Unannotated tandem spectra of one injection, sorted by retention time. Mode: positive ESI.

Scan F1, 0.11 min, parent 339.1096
105.0342 [10]
163.0723 [3]
197.0119 [2]
258.9604 [5]
277.9101 [3]
281.8952 [2]
290.8997 [5]
294.9214 [3]
295.9189 [3]
300.9067 [3]
308.9088 [8]
314.9224 [3]
337.1052 [100]
339.1099 [5]

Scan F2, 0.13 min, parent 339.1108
105.0339 [12]
163.0741 [6]
258.9628 [6]
290.8948 [4]
291.9013 [3]
294.9190 [4]
295.9169 [7]
296.9171 [4]
299.9030 [4]
308.9078 [8]
313.9192 [3]
337.1046 [100]
337.2010 [3]

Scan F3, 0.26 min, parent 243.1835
79.0545 [2]
81.0704 [15]
84.0822 [15]
85.0655 [3]
95.0859 [5]
101.0229 [3]
102.0918 [100]
103.0947 [6]
123.1168 [29]
124.1195 [4]
128.1066 [8]
145.0494 [10]
184.1700 [4]
202.1069 [8]

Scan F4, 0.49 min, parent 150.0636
77.0390 [15]
78.0428 [5]
95.0488 [22]
97.0078 [7]
99.0024 [7]
105.0350 [100]
134.9448 [5]
142.9836 [7]

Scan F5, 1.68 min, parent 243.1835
81.0703 [24]
84.0806 [22]
84.9628 [6]
95.0524 [8]
102.0919 [100]
123.1171 [23]
128.1058 [10]
170.9604 [5]
197.0111 [6]
215.0239 [6]
221.9267 [5]
230.9312 [16]
234.9544 [8]
239.9370 [12]

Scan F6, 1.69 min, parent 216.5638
84.9601 [6]
95.0490 [11]
105.0334 [60]
158.9310 [11]
160.9936 [12]
179.0019 [34]
191.9394 [7]
194.9456 [10]
197.0116 [62]
198.0121 [7]
198.9314 [15]
198.9962 [10]
200.9451 [6]
215.0219 [100]

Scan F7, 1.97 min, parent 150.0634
77.0388 [16]
95.0487 [26]
105.0353 [100]
106.0353 [8]
122.0179 [6]
142.9855 [5]

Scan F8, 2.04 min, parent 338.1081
215.0197 [15]
258.8977 [10]
269.9208 [14]
272.8879 [10]
276.9100 [19]
290.8975 [30]
294.9192 [89]
295.9244 [11]
296.9170 [13]
308.9049 [20]
312.9288 [65]
313.9276 [12]
317.9356 [10]
338.1079 [100]

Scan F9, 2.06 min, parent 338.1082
197.0117 [12]
215.0230 [20]
258.9614 [11]
270.9218 [13]
276.9099 [24]
290.8989 [13]
294.9175 [83]
295.9171 [14]
296.9125 [12]
299.9021 [10]
308.9088 [34]
312.9290 [53]
317.9317 [10]
338.1082 [100]

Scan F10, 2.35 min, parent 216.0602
77.0392 [9]
84.9566 [8]
95.0494 [16]
105.0342 [97]
158.9294 [8]
160.9911 [17]
174.0015 [8]
174.9842 [8]
179.0021 [44]
194.9473 [18]
197.0123 [100]
198.9284 [14]
199.0022 [10]
200.9467 [25]

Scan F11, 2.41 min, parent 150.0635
77.0407 [10]
95.0492 [25]
105.0359 [100]
106.0391 [5]
142.9851 [12]

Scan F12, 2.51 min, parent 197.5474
105.0347 [16]
106.9934 [8]
107.0606 [8]
108.0449 [19]
138.9615 [18]
154.0592 [8]
156.9725 [45]
162.0327 [9]
174.9806 [100]
175.9751 [9]
176.9801 [41]
179.0029 [10]
180.0443 [43]
194.9947 [8]

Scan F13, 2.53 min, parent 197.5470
92.0497 [11]
93.0588 [9]
105.0334 [9]
107.0614 [9]
108.0449 [22]
120.9512 [9]
138.9627 [18]
156.9739 [43]
158.9716 [17]
174.9807 [100]
176.9815 [46]
180.0436 [28]
182.0233 [9]
194.9905 [15]

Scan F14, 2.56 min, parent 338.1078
197.0127 [13]
215.0234 [41]
258.9662 [21]
269.9220 [14]
272.8896 [12]
276.9057 [42]
290.8943 [16]
294.9199 [100]
308.9129 [27]
312.9312 [74]
313.9285 [16]
317.9382 [13]
338.1071 [87]

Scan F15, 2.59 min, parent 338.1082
105.0336 [11]
215.0205 [20]
258.9630 [15]
276.9100 [22]
294.9174 [70]
296.9068 [11]
308.9094 [9]
312.9313 [100]
314.9241 [12]
338.1083 [69]

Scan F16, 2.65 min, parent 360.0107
105.0346 [33]
156.0094 [10]
163.0765 [43]
180.0429 [13]
198.0571 [29]
204.0434 [10]
279.0949 [11]
298.0653 [10]
301.0729 [100]
302.0744 [14]
317.0373 [27]
335.0479 [60]
336.0472 [11]
353.0592 [76]

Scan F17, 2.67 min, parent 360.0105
105.0335 [39]
146.1174 [20]
163.0757 [55]
180.0427 [17]
198.0558 [21]
213.9876 [17]
226.0514 [19]
250.0060 [18]
279.0896 [14]
301.0734 [96]
302.0752 [15]
317.0424 [18]
335.0485 [71]
353.0614 [100]

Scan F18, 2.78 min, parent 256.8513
81.0694 [7]
84.0810 [10]
102.0913 [45]
123.1166 [20]
145.0501 [15]
202.1065 [19]
216.9410 [18]
230.9302 [10]
234.9512 [100]
235.9513 [8]
236.9478 [10]
248.9424 [8]
252.9580 [32]
254.9590 [8]

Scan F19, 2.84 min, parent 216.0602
77.0395 [15]
84.9600 [9]
95.0513 [9]
102.9689 [7]
105.0345 [71]
158.9269 [6]
160.9902 [23]
176.9381 [7]
179.0025 [37]
194.9488 [6]
197.0112 [100]
198.9983 [6]
200.9461 [13]

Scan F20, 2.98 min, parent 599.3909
102.0917 [46]
103.0947 [4]
123.1171 [12]
184.1701 [6]
202.1072 [8]
216.1219 [39]
217.1333 [4]
298.2024 [16]
299.2031 [6]
302.1959 [6]
385.2685 [24]
386.2766 [5]
416.2263 [11]
599.3891 [100]

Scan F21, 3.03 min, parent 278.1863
123.1166 [3]
145.0496 [4]
159.0649 [2]
198.9301 [11]
199.9268 [2]
202.1083 [8]
216.1237 [2]
216.9404 [14]
234.9513 [100]
235.9530 [11]
236.9504 [10]
252.9611 [26]
253.9617 [2]
258.1691 [2]

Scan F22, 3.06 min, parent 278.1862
105.0351 [2]
145.0505 [2]
188.9729 [2]
197.0100 [2]
198.9304 [11]
216.9405 [22]
217.9426 [1]
234.9516 [100]
235.9507 [11]
236.9512 [12]
248.9417 [2]
252.9619 [32]
253.9650 [3]
254.9605 [3]

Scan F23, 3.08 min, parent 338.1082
105.0349 [9]
197.0103 [14]
215.0245 [11]
258.9007 [10]
258.9614 [9]
276.9074 [26]
294.9182 [64]
295.9140 [11]
296.9159 [16]
308.9093 [13]
312.9251 [43]
314.9262 [14]
317.9325 [10]
338.1080 [100]

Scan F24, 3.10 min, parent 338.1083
105.0340 [12]
145.0500 [11]
197.0126 [11]
202.1063 [11]
276.9095 [45]
290.8987 [17]
294.9187 [97]
295.9200 [11]
296.9141 [14]
299.9033 [10]
308.9118 [20]
312.9297 [100]
313.9256 [17]
338.1078 [92]

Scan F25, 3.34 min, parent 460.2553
81.0728 [5]
102.0915 [100]
103.0964 [7]
123.1165 [16]
128.1044 [7]
149.0601 [12]
159.0650 [16]
215.0242 [6]
332.8864 [7]
399.0759 [12]
417.0882 [10]
460.2558 [46]

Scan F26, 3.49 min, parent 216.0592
77.0416 [10]
84.9598 [8]
95.0499 [13]
105.0337 [88]
130.9327 [9]
158.9274 [8]
160.9913 [21]
173.9996 [8]
179.0014 [43]
184.0004 [7]
197.0131 [100]
198.9333 [12]
200.9482 [20]
202.9534 [8]

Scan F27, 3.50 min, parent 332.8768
105.0339 [28]
123.1166 [4]
145.0520 [6]
149.0596 [100]
150.0624 [15]
202.1077 [6]
216.1221 [6]
250.9383 [5]
269.9219 [3]
276.9100 [4]
294.9143 [7]
299.9040 [4]
308.9063 [4]
312.9220 [6]

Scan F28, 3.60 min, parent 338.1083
179.0038 [13]
215.0235 [19]
269.9244 [13]
276.9084 [16]
277.9055 [10]
294.9186 [83]
295.1980 [8]
295.9161 [14]
296.9138 [15]
300.9024 [12]
308.9096 [19]
312.9276 [45]
314.9238 [14]
338.1085 [100]

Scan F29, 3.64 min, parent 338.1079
215.0205 [12]
258.9617 [16]
269.9197 [16]
276.9070 [28]
278.8987 [11]
290.8995 [15]
294.9161 [85]
295.9216 [13]
296.9195 [12]
299.9063 [11]
308.9069 [27]
312.9272 [57]
331.2141 [16]
338.1081 [100]

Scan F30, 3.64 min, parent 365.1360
105.0355 [7]
124.0848 [5]
149.0206 [5]
156.1377 [5]
166.0210 [5]
181.0440 [10]
183.1531 [5]
213.1140 [14]
215.0225 [5]
341.8885 [5]
350.8765 [6]
365.1356 [100]

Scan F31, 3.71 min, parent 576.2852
123.1168 [25]
175.1232 [10]
177.1395 [16]
191.1189 [15]
239.0855 [8]
261.1088 [9]
305.1086 [9]
322.1335 [12]
337.1056 [12]
362.1644 [100]
363.1673 [19]
364.1630 [8]
365.1346 [18]
576.2862 [23]

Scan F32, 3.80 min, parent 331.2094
105.0344 [30]
106.0349 [4]
123.1170 [5]
149.0596 [100]
150.0649 [8]
260.9168 [5]
290.9012 [8]
299.9069 [6]
308.9047 [6]
329.2010 [7]
331.2104 [50]

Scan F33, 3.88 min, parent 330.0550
92.0457 [5]
105.0353 [31]
108.0432 [6]
149.0600 [100]
150.0605 [5]
156.0117 [4]
156.0763 [9]
269.9197 [5]
306.0586 [4]
311.0832 [4]

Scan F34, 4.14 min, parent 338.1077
197.0114 [13]
215.0253 [11]
258.9601 [10]
276.9079 [41]
290.8952 [14]
294.9166 [77]
295.9181 [18]
296.9128 [10]
308.9073 [21]
312.9310 [48]
314.9255 [14]
338.1062 [100]

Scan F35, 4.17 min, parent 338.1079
105.0315 [14]
215.0226 [14]
242.9277 [12]
258.8998 [16]
258.9618 [13]
276.9077 [21]
290.8994 [14]
291.8924 [11]
294.9196 [53]
308.9066 [21]
312.9292 [53]
338.1095 [100]

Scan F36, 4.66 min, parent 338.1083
105.0298 [8]
197.0124 [8]
215.0194 [13]
258.9637 [8]
269.9208 [9]
276.9099 [20]
288.8901 [10]
294.9186 [40]
300.9035 [9]
308.9086 [17]
312.8946 [10]
312.9310 [22]
314.9269 [9]
338.1084 [100]

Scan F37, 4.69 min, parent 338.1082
276.9087 [25]
294.9202 [62]
308.9013 [22]
312.9283 [40]
313.9218 [13]
338.1084 [100]

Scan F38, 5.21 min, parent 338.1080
269.9229 [11]
290.8976 [12]
294.9187 [45]
308.9027 [11]
309.9135 [11]
310.9140 [13]
312.9299 [33]
338.1098 [100]

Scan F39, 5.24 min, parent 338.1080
215.0207 [11]
258.9014 [15]
272.8859 [13]
276.9163 [12]
294.9231 [36]
308.9098 [26]
312.9277 [35]
338.1072 [100]

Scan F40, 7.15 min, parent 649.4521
337.1058 [41]
338.1084 [7]
649.4504 [100]

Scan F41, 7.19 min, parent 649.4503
337.1047 [46]
338.1023 [4]
622.0208 [2]
649.4491 [100]

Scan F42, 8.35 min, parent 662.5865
660.5698 [6]
660.6587 [4]
662.5894 [100]

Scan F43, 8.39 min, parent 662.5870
660.5720 [7]
662.5878 [100]

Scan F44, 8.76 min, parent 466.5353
85.1011 [3]
129.9877 [4]
464.4247 [14]
466.5352 [100]

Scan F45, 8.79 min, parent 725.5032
86.0970 [5]
146.9815 [30]
542.4365 [8]
542.4890 [34]
543.4911 [22]
666.4845 [56]
667.4849 [19]
722.5997 [7]
723.5821 [5]
725.4982 [100]

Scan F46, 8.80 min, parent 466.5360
464.4277 [11]
466.5346 [100]

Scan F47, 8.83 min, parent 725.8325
86.0964 [4]
146.9809 [8]
438.2941 [5]
542.4919 [35]
543.4981 [12]
544.4984 [4]
618.7674 [5]
666.4819 [33]
667.4850 [12]
668.4855 [6]
706.1497 [8]
706.4780 [4]
722.5269 [4]
725.8351 [100]

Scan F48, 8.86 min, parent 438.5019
438.5036 [100]

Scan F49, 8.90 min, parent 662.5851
460.8065 [2]
462.8156 [2]
500.8035 [2]
659.5635 [2]
660.5785 [8]
662.5876 [100]

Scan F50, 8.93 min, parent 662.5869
482.7859 [2]
659.4696 [7]
660.4777 [5]
660.5762 [8]
662.5887 [100]

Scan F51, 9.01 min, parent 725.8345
184.0735 [2]
351.2273 [2]
380.2479 [3]
447.2906 [4]
496.3212 [2]
525.3516 [3]
542.4922 [6]
543.4965 [3]
544.4901 [2]
666.4846 [7]
667.4810 [3]
668.4958 [2]
722.6161 [2]
725.8340 [100]

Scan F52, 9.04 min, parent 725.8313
389.2535 [2]
409.2627 [2]
438.2919 [2]
496.3318 [2]
498.8351 [2]
542.4896 [5]
544.5104 [2]
666.4844 [6]
667.4946 [2]
668.4936 [2]
706.4976 [2]
723.5886 [2]
725.8340 [100]

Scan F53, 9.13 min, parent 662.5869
226.9550 [2]
252.8752 [3]
460.8125 [3]
500.8025 [2]
528.7940 [2]
660.4910 [2]
660.5740 [7]
662.5882 [100]

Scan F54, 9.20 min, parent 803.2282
226.9526 [2]
389.2538 [2]
496.3330 [2]
525.3595 [2]
622.6174 [3]
679.4669 [2]
726.5193 [2]
783.5413 [2]
803.2257 [100]

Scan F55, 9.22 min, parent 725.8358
226.9528 [2]
337.1047 [2]
389.2544 [2]
447.2827 [1]
467.3112 [2]
496.3309 [2]
496.8272 [2]
505.3417 [2]
544.5096 [2]
545.5060 [1]
563.3780 [1]
666.4922 [1]
668.4934 [3]
725.8339 [100]

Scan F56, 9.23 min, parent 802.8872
226.9521 [4]
409.2658 [3]
467.3043 [3]
525.3548 [3]
583.4004 [3]
622.6134 [3]
795.5424 [3]
800.5197 [3]
802.8886 [100]

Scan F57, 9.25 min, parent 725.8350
337.1052 [2]
380.2513 [2]
409.2714 [1]
438.2949 [2]
447.2931 [2]
467.3051 [2]
496.3266 [1]
542.4953 [1]
544.5069 [2]
563.3822 [1]
666.4760 [1]
668.5038 [2]
723.6091 [1]
725.8339 [100]

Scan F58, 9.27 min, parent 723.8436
146.9802 [58]
157.1221 [65]
158.9641 [58]
337.1025 [97]
409.2707 [81]
438.2842 [58]
438.7896 [66]
447.3026 [67]
467.3055 [83]
467.8127 [85]
542.4927 [100]
668.4938 [63]
679.4556 [70]
721.5898 [73]

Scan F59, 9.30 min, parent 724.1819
146.9809 [40]
158.9633 [46]
226.9522 [100]
380.2447 [43]
389.2466 [43]
409.2741 [39]
467.3127 [60]
496.3350 [62]
505.3393 [41]
542.5015 [40]
544.5096 [76]
666.4827 [49]
668.5055 [65]
721.5959 [73]

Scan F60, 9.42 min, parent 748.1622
226.9519 [7]
725.4999 [96]
725.7437 [5]
725.8353 [100]
726.1666 [74]
726.5029 [39]
726.7405 [4]
726.8438 [14]
744.5444 [10]
744.6987 [5]
744.8417 [6]
745.1851 [4]
745.5027 [4]
745.5630 [11]

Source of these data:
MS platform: impact
Sample: method: C18 RP-UHPLC, positive mode, Bruker Maxis Impact; run type: blank
Study: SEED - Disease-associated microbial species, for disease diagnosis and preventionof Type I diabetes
